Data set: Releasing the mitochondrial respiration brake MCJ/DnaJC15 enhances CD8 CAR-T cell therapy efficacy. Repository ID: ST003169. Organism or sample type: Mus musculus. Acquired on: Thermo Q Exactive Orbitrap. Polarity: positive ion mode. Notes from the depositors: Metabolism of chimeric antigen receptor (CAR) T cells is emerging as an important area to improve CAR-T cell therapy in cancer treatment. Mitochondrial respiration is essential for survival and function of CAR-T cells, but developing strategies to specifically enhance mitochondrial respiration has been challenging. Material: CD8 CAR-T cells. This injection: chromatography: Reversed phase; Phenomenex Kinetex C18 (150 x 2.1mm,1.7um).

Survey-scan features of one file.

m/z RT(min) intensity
90.526 1.46 3.3e6
98.512 1.46 3.3e6
89.507 1.46 3.2e6
81.521 1.50 2.6e6
89.507 1.51 2.5e6
98.512 1.52 2.3e6
90.526 1.54 3.1e6
81.521 1.56 2.3e6
81.521 1.58 2.2e6
81.521 1.59 2.2e6
89.507 1.59 2.0e6
98.512 1.59 1.8e6
98.512 1.64 1.5e6
81.521 1.64 2.1e6
89.507 1.64 1.6e6
90.526 1.66 2.5e6
90.526 1.69 2.5e6
217.105 1.70 2.1e6
195.123 1.70 1.2e6
111.020 1.71 1.4e6
81.521 1.72 1.8e6
382.217 1.73 1.2e6
111.020 1.75 2.9e6
709.935 1.75 2.7e6
710.078 1.75 2.6e6
828.090 1.75 2.2e6
709.792 1.75 2.0e6
710.221 1.75 1.9e6
827.923 1.75 1.4e6
828.424 1.75 1.4e6
710.364 1.75 1.3e6
477.933 1.75 2.4e6
239.149 1.76 2.1e6
261.131 1.76 1.3e6
205.097 1.77 2.7e6
188.071 1.77 1.9e6
300.202 1.77 1.2e6
89.507 1.78 1.7e6
344.228 1.78 1.6e6
90.507 1.78 1.2e6
388.254 1.79 1.6e6
99.512 1.79 2.3e6
432.280 1.79 1.5e6
476.307 1.80 1.4e6
335.106 1.80 1.9e7
111.021 1.80 5.3e6
111.020 1.81 7.2e6
99.512 1.82 2.5e6
210.110 1.83 2.2e6
170.118 1.83 2.1e6
300.278 1.84 1.2e6
200.521 1.84 1.3e6
89.507 1.85 2.6e6
102.034 1.85 2.3e6
90.507 1.85 1.8e6
245.136 1.85 1.5e6
240.181 1.86 3.0e6
110.020 1.86 3.8e6
309.127 1.87 1.2e6
172.133 1.87 1.2e6
111.020 1.87 1.0e7
353.117 1.87 8.7e6
89.507 1.87 2.7e6
98.512 1.87 2.3e6
112.018 1.91 3.8e6
110.020 1.93 4.7e6
110.020 1.96 4.8e6
110.020 1.97 4.3e6
335.106 1.97 4.2e6
160.043 1.97 2.4e6
176.071 1.97 1.4e6
274.274 1.98 5.8e6
610.372 1.98 2.0e6
244.191 1.98 1.6e6
226.180 1.98 1.5e6
427.267 1.98 1.2e6
544.340 1.99 1.7e6
288.253 2.00 1.3e6
343.295 2.02 1.5e6
230.248 2.03 2.6e6
295.227 2.04 1.2e6
331.248 2.04 3.4e6
809.589 2.05 2.9e6
703.575 2.05 7.8e6
783.573 2.05 7.4e6
343.286 2.06 3.1e6
760.586 2.06 2.5e6
790.576 2.06 1.8e6
520.340 2.06 1.7e6
808.586 2.06 6.0e6
786.601 2.06 1.9e6
782.570 2.07 1.5e7
706.539 2.07 1.3e6
302.305 2.08 1.5e6
228.196 2.08 2.2e6
163.112 2.10 1.4e6
331.248 2.11 2.2e6
270.316 2.13 3.7e6
732.554 2.14 8.3e6
393.286 2.15 1.4e7
